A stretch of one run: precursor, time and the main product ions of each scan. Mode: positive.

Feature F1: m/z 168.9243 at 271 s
168.9249 Th / 100; 150.9148 Th / 17; 120.0235 Th / 13; 119.9508 Th / 7; 127.0387 Th / 7; 149.9065 Th / 6; 150.9094 Th / 4; 151.1119 Th / 3; 151.0751 Th / 3; 105.9347 Th / 3; 123.0805 Th / 2; 123.9453 Th / 2; 120.9648 Th / 1; 128.1462 Th / 1; 81.9766 Th / 1; 96.1042 Th / 1; 54.9113 Th / 1

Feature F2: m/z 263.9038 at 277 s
245.8049 Th / 100; 236.8341 Th / 92; 245.8510 Th / 84; 120.0236 Th / 70; 235.8699 Th / 65; 254.8446 Th / 64; 105.9347 Th / 36; 246.8187 Th / 35; 245.8945 Th / 33; 222.8370 Th / 29; 185.9785 Th / 26; 217.8592 Th / 25; 119.9752 Th / 21; 245.8732 Th / 20; 123.9454 Th / 19; 235.7754 Th / 19; 246.0661 Th / 19; 119.9507 Th / 18; 245.9384 Th / 17; 263.9058 Th / 14; 223.8218 Th / 14; 240.8480 Th / 13; 205.9421 Th / 12; 196.9191 Th / 12; 151.0389 Th / 11; 186.0766 Th / 11; 221.1329 Th / 10; 89.9370 Th / 10

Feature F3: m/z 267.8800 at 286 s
255.8776 Th / 100; 249.8363 Th / 76; 246.8725 Th / 53; 250.8805 Th / 46; 264.8692 Th / 44; 237.8923 Th / 35; 250.9678 Th / 28; 256.8765 Th / 20; 136.0618 Th / 16; 231.8218 Th / 14; 235.8609 Th / 12; 244.8745 Th / 12; 249.8727 Th / 11; 228.8872 Th / 11; 260.8610 Th / 11; 236.8942 Th / 11; 188.8804 Th / 10; 246.8984 Th / 9; 256.8673 Th / 9; 225.9431 Th / 8; 265.8750 Th / 8; 226.8568 Th / 8; 187.9768 Th / 7; 226.8629 Th / 7; 247.8698 Th / 7; 227.8898 Th / 7; 247.8626 Th / 6; 188.9421 Th / 5

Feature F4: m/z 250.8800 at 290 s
231.8621 Th / 100; 250.8805 Th / 87; 232.8699 Th / 38; 240.8673 Th / 21

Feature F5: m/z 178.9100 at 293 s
178.9114 Th / 100; 169.9059 Th / 6; 160.8999 Th / 1; 161.0961 Th / 1; 160.9478 Th / 1

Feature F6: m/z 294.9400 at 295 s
285.3334 Th / 100; 223.0388 Th / 22; 276.3279 Th / 16; 274.8467 Th / 15; 258.8746 Th / 12; 252.8807 Th / 12; 253.8782 Th / 10; 285.8344 Th / 10; 196.9534 Th / 8; 249.8721 Th / 8; 283.8515 Th / 8; 276.8717 Th / 5; 286.3363 Th / 5; 267.8834 Th / 4; 292.8565 Th / 4; 195.0439 Th / 3; 282.8558 Th / 3; 270.8916 Th / 3; 213.9736 Th / 3

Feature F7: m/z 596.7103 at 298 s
498.7388 Th / 100; 516.7492 Th / 89; 578.7050 Th / 84; 480.7276 Th / 3

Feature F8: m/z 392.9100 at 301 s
374.7372 Th / 100; 374.8032 Th / 87; 364.8045 Th / 52; 374.7599 Th / 14; 322.8101 Th / 9; 294.8832 Th / 7; 375.8041 Th / 5; 375.7607 Th / 5; 159.1870 Th / 5; 195.9611 Th / 5; 379.3060 Th / 5; 213.8128 Th / 5; 207.8469 Th / 4; 175.1014 Th / 4; 173.1016 Th / 4; 99.9996 Th / 4; 242.7513 Th / 4; 203.1001 Th / 4; 339.7872 Th / 4; 223.9164 Th / 4; 246.7797 Th / 4

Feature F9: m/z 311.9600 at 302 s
294.8366 Th / 100; 252.8810 Th / 75; 213.9409 Th / 52; 281.8986 Th / 51; 294.9745 Th / 49; 294.0463 Th / 38; 251.8868 Th / 36; 249.8722 Th / 27; 106.9600 Th / 21; 83.0246 Th / 19; 293.8366 Th / 19; 296.0263 Th / 17; 161.9241 Th / 16; 148.1364 Th / 15; 214.0894 Th / 15; 294.7943 Th / 15; 167.9312 Th / 14; 131.1711 Th / 13; 86.0635 Th / 12

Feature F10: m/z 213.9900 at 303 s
158.0271 Th / 100; 141.0008 Th / 18; 197.0953 Th / 11; 185.0900 Th / 9; 134.8930 Th / 8; 162.8986 Th / 8; 195.9313 Th / 6; 169.1695 Th / 6; 195.9079 Th / 5; 195.9025 Th / 5; 152.9039 Th / 5; 168.0779 Th / 4; 202.1776 Th / 4; 96.0943 Th / 4; 202.0742 Th / 4; 186.0564 Th / 4; 101.0817 Th / 4; 204.9559 Th / 4; 133.9004 Th / 4; 207.0450 Th / 4; 206.8118 Th / 3

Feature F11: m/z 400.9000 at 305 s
302.9241 Th / 100; 320.9348 Th / 28; 382.8909 Th / 13

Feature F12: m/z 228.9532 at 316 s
151.0390 Th / 100; 211.9982 Th / 77; 228.9543 Th / 42; 184.9826 Th / 27; 211.0351 Th / 20; 105.0336 Th / 19; 187.8727 Th / 14; 205.8826 Th / 13; 211.0710 Th / 12; 99.9501 Th / 7; 145.0419 Th / 6; 126.8988 Th / 6; 127.0598 Th / 6

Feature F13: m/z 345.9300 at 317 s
345.9346 Th / 100; 327.9239 Th / 89; 328.9203 Th / 31; 247.9702 Th / 3

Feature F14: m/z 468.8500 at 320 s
450.8432 Th / 100; 468.8534 Th / 70; 449.8471 Th / 18

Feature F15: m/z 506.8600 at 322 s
488.8537 Th / 100; 408.8871 Th / 56; 506.8640 Th / 21; 426.8979 Th / 17; 470.8431 Th / 8

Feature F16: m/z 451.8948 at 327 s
434.8210 Th / 100; 433.8244 Th / 17; 354.8506 Th / 14; 434.8832 Th / 12; 432.8904 Th / 10; 434.9536 Th / 7; 372.8649 Th / 3

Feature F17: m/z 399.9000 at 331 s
301.9276 Th / 100; 319.9382 Th / 25; 381.8940 Th / 11

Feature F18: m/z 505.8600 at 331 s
487.8571 Th / 100; 407.8908 Th / 47; 425.9014 Th / 14; 469.8468 Th / 5

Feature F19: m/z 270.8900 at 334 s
253.8785 Th / 100; 227.9579 Th / 65; 212.9459 Th / 30; 252.8809 Th / 21; 228.9538 Th / 19; 226.9614 Th / 16; 254.1022 Th / 12; 253.0918 Th / 10; 120.9646 Th / 7; 269.0183 Th / 7; 270.8910 Th / 6; 252.9002 Th / 6; 242.9365 Th / 5; 171.9308 Th / 5; 107.9202 Th / 5; 253.1119 Th / 5; 224.1016 Th / 5; 204.2575 Th / 4; 226.9752 Th / 4; 251.0084 Th / 4; 231.7408 Th / 4; 124.0681 Th / 4

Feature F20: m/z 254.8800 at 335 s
254.8763 Th / 100; 236.8658 Th / 63

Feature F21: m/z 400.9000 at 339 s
302.9242 Th / 100; 320.9348 Th / 27; 382.8909 Th / 13

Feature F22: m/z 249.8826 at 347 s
231.8729 Th / 100; 249.8835 Th / 83; 168.9875 Th / 12; 230.9433 Th / 8

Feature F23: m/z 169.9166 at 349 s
151.9066 Th / 100; 169.9171 Th / 75; 119.9749 Th / 4; 102.9375 Th / 3; 120.9649 Th / 3

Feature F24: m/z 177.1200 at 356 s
158.9509 Th / 100; 105.0005 Th / 65; 121.1011 Th / 8

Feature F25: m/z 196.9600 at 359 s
98.9841 Th / 100; 179.0175 Th / 66; 168.9194 Th / 41; 177.9200 Th / 35; 106.9961 Th / 28; 180.0405 Th / 25; 180.9096 Th / 15; 178.9189 Th / 13; 183.9177 Th / 10; 170.9143 Th / 10; 179.0259 Th / 10; 172.9143 Th / 8; 173.9223 Th / 8; 182.9101 Th / 8; 105.0001 Th / 5; 83.0601 Th / 4; 68.9646 Th / 4; 121.0924 Th / 4; 124.0398 Th / 4; 97.9240 Th / 4; 182.0172 Th / 4; 179.1172 Th / 4; 184.0151 Th / 4; 52.0600 Th / 4; 120.0221 Th / 4; 57.9453 Th / 4; 88.0807 Th / 4; 188.9839 Th / 4

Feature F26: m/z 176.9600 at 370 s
158.9510 Th / 100; 176.9616 Th / 69; 105.0005 Th / 26; 116.0706 Th / 8; 121.1012 Th / 5; 149.0233 Th / 5

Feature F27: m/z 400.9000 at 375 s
302.9237 Th / 100; 320.9344 Th / 25; 382.8903 Th / 11

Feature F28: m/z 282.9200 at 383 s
264.9137 Th / 100; 202.9580 Th / 27; 263.9174 Th / 17; 238.9641 Th / 11; 201.9615 Th / 4

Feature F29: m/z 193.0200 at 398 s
176.0455 Th / 100; 174.1489 Th / 90; 150.0663 Th / 36; 175.1524 Th / 33; 165.0772 Th / 18; 166.0612 Th / 15; 156.1384 Th / 9; 178.9113 Th / 6; 151.9067 Th / 4

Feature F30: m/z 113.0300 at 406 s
102.9848 Th / 100; 95.0491 Th / 18; 57.0210 Th / 15; 85.0284 Th / 5; 97.9760 Th / 4

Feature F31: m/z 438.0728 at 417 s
361.9154 Th / 100; 420.0282 Th / 79; 339.9900 Th / 69; 347.8486 Th / 24; 300.8869 Th / 20; 298.8847 Th / 19; 364.9865 Th / 19; 299.8881 Th / 15; 408.0262 Th / 15; 419.8741 Th / 13; 365.9532 Th / 11; 339.9127 Th / 10; 227.9826 Th / 8; 420.9745 Th / 7; 297.8855 Th / 7; 301.9839 Th / 7; 323.9200 Th / 5; 419.9381 Th / 5; 325.9186 Th / 5; 351.7621 Th / 5; 366.7648 Th / 5; 119.9504 Th / 5; 138.0663 Th / 4; 268.3033 Th / 4; 412.3097 Th / 4

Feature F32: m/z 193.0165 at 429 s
176.0455 Th / 100; 150.0662 Th / 35; 102.9848 Th / 22; 166.0612 Th / 14; 165.0771 Th / 14; 174.1487 Th / 4; 177.0443 Th / 4; 175.9193 Th / 3; 133.0398 Th / 3

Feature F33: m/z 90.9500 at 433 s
78.9989 Th / 100; 83.9966 Th / 66; 88.0042 Th / 35; 72.9371 Th / 11; 82.9964 Th / 9; 84.9941 Th / 9; 65.0378 Th / 8; 61.0724 Th / 7; 60.0890 Th / 6

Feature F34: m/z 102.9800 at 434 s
74.9899 Th / 100; 86.0236 Th / 11

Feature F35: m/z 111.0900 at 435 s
102.9848 Th / 100; 83.0491 Th / 76; 98.9427 Th / 3; 97.9017 Th / 3

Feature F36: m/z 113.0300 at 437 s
102.9848 Th / 100; 95.0491 Th / 15; 57.0209 Th / 13; 85.0285 Th / 7; 95.0854 Th / 5

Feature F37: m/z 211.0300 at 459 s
169.9063 Th / 100; 187.9167 Th / 32; 102.9848 Th / 29; 192.9252 Th / 6; 186.9329 Th / 6; 170.9140 Th / 5; 168.9221 Th / 5; 182.9349 Th / 4; 194.0445 Th / 4; 166.9332 Th / 3; 184.9438 Th / 3

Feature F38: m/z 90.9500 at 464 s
78.9989 Th / 100; 88.0041 Th / 77; 83.9966 Th / 59; 79.9966 Th / 36; 72.9372 Th / 23; 89.0021 Th / 20; 64.9753 Th / 18; 64.9722 Th / 18; 66.0065 Th / 17; 70.0680 Th / 16

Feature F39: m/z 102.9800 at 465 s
74.9899 Th / 100; 86.0237 Th / 6; 85.0283 Th / 3

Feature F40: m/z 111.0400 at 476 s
83.0491 Th / 100; 102.9849 Th / 24

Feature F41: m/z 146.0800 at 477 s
129.0741 Th / 100; 128.0708 Th / 48; 102.9849 Th / 31; 86.0964 Th / 6; 98.9262 Th / 4; 143.1384 Th / 3; 90.9120 Th / 3; 84.9076 Th / 3; 126.9731 Th / 3

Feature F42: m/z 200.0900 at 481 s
108.0444 Th / 100; 184.0758 Th / 10

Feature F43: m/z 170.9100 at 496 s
102.9848 Th / 100; 152.9036 Th / 49; 154.0863 Th / 30; 110.0965 Th / 18; 127.9666 Th / 13; 153.1024 Th / 9; 129.9585 Th / 7; 153.0913 Th / 6; 143.9744 Th / 5; 152.8633 Th / 5; 152.1068 Th / 5; 128.9633 Th / 5; 153.0657 Th / 5; 113.9637 Th / 5; 143.0852 Th / 4; 119.9513 Th / 4; 126.0912 Th / 3; 155.9745 Th / 3; 128.1069 Th / 3; 129.1025 Th / 3

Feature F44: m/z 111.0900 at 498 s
102.9849 Th / 100; 83.0491 Th / 88; 63.9397 Th / 4; 69.9520 Th / 4; 68.0730 Th / 4; 76.0911 Th / 4

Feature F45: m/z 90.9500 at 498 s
78.9989 Th / 100; 83.9966 Th / 68; 88.0042 Th / 49; 84.9944 Th / 24; 79.9967 Th / 21; 54.9997 Th / 16; 51.9156 Th / 15

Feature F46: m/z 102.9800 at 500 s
74.9899 Th / 100

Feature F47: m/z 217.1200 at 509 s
200.0916 Th / 100; 155.0028 Th / 17; 155.0703 Th / 16; 173.0808 Th / 8; 182.0812 Th / 7; 199.1076 Th / 7; 199.0965 Th / 5; 198.9927 Th / 5; 102.9848 Th / 4

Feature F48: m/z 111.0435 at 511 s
102.9847 Th / 100; 83.0490 Th / 75

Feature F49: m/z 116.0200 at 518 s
88.0757 Th / 100; 99.0440 Th / 57; 102.9848 Th / 27; 98.0600 Th / 17; 71.0491 Th / 16

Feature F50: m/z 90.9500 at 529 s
78.9990 Th / 100; 83.9969 Th / 64; 88.0042 Th / 33; 56.9666 Th / 24; 65.9082 Th / 23; 75.9236 Th / 22; 63.9212 Th / 19; 51.0008 Th / 18

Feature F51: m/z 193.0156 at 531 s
176.0455 Th / 100; 166.0612 Th / 97; 102.9848 Th / 20; 150.0662 Th / 11; 124.0394 Th / 5; 178.9115 Th / 5; 165.0774 Th / 3

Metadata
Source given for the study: environmental samples
Acquired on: LTQ Orbitrap Velos Pro
Run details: time: day 0; setting: Laurel stream; material: stream water; health: hydraulic fracturing impacted; treatment: DBNPA biocide; microcosm type: abiotic
Project: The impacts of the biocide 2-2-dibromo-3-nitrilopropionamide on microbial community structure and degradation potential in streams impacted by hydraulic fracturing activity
